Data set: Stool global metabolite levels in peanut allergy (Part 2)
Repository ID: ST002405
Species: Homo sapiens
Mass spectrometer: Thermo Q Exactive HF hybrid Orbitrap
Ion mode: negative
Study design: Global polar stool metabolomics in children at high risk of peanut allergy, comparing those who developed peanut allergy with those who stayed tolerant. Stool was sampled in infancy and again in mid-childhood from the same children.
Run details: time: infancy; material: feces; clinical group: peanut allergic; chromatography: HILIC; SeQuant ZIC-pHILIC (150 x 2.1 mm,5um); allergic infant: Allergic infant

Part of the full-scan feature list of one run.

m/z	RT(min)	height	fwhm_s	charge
177.981	10.30	5.7e4	11	-
272.078	10.30	5.6e4	13	-
92.021	10.30	5.6e4	19	-
476.127	10.30	5.3e4	15	-
93.018	10.30	5.0e4	19	-
383.047	10.32	3.9e5	12	-
500.162	10.32	1.8e5	17	-
176.056	10.32	1.8e5	17	-
213.007	10.32	1.7e5	23	-
246.098	10.32	1.5e5	11	-
113.024	10.32	1.3e5	19	-
157.036	10.32	1.2e5	10	-
603.166	10.32	1.1e5	10	-
197.012	10.32	9.5e4	14	-
489.110	10.32	8.9e4	11	-
504.102	10.32	8.8e4	10	-
380.120	10.32	8.5e4	13	-
170.045	10.32	8.1e4	7	-
189.062	10.32	7.1e4	12	-
96.986	10.32	7.1e4	9	-
345.079	10.32	7.0e4	18	-
312.058	10.32	6.8e4	10	-
232.082	10.32	6.7e4	14	-
469.077	10.32	6.1e4	10	-
99.008	10.32	5.1e4	21	-
119.034	10.35	3.3e5	10	-
325.114	10.35	3.2e5	44	-
130.087	10.35	2.7e5	44	-
91.027	10.35	1.5e5	28	-
71.013	10.35	1.5e5	12	-
504.104	10.35	7.6e4	12	-
321.083	10.35	7.6e4	6	-
147.029	10.35	7.5e4	13	-
332.146	10.35	7.3e4	16	-
288.918	10.35	7.1e4	13	-
291.266	10.35	6.0e4	8	-
353.083	10.38	1.6e5	16	-
621.178	10.38	1.3e5	10	-
323.098	10.38	1.1e5	22	-
117.055	10.38	8.6e4	10	-
216.051	10.38	7.7e4	20	-
290.002	10.40	2.7e5	12	-
346.073	10.40	2.4e5	12	-
230.067	10.40	1.7e5	15	-
401.094	10.40	1.4e5	17	-
247.041	10.40	1.2e5	18	-
908.299	10.40	8.7e4	8	-
98.060	10.40	8.2e4	20	-
222.093	10.40	7.0e4	8	-
96.222	10.40	6.5e4	12	-
77.940	10.40	6.2e4	10	-
111.019	10.40	6.0e4	23	-
138.055	10.40	5.4e4	12	-
121.781	10.40	5.3e4	13	-
445.194	10.43	2.4e5	20	-
243.086	10.43	1.3e5	15	-
316.115	10.43	1.1e5	18	-
157.036	10.43	8.6e4	13	-
103.998	10.43	6.7e4	8	-
221.066	10.43	6.3e4	17	-
677.214	10.43	6.3e4	23	-
107.878	10.43	5.6e4	20	-
245.114	10.46	3.8e5	20	1
639.187	10.46	3.4e5	17	1
131.071	10.46	2.1e5	28	-
606.189	10.46	1.8e5	13	1
602.203	10.46	7.0e4	10	-
125.899	10.46	6.3e4	21	-
93.000	10.46	5.9e4	12	-
170.045	10.49	3.7e5	18	1
87.006	10.49	2.5e5	18	-
306.819	10.49	2.1e5	9	-
309.387	10.49	2.1e5	9	-
309.199	10.49	1.5e5	12	-
255.233	10.49	1.4e5	27	-
309.002	10.49	1.4e5	12	-
242.949	10.49	1.1e5	30	-
118.017	10.49	1.1e5	17	-
617.481	10.49	1.1e5	11	-
238.047	10.49	1.1e5	9	-
616.929	10.49	9.9e4	14	-
948.292	10.49	9.6e4	12	-
522.114	10.49	9.2e4	7	-
101.060	10.49	8.2e4	23	-
371.094	10.49	7.9e4	18	-
103.039	10.49	7.8e4	23	-
220.082	10.49	7.5e4	12	-
164.071	10.49	6.6e4	20	-
309.286	10.49	6.4e4	12	-
210.038	10.49	6.3e4	7	-
86.361	10.49	5.0e4	15	-
518.173	10.52	3.6e5	20	1
116.071	10.52	3.1e5	36	-
219.051	10.52	2.4e5	15	-
100.039	10.52	1.8e5	18	-
245.078	10.52	1.3e5	17	-
171.139	10.52	1.2e5	44	-
115.076	10.52	1.1e5	12	-
98.060	10.52	8.1e4	7	-
261.029	10.55	2.9e5	15	-
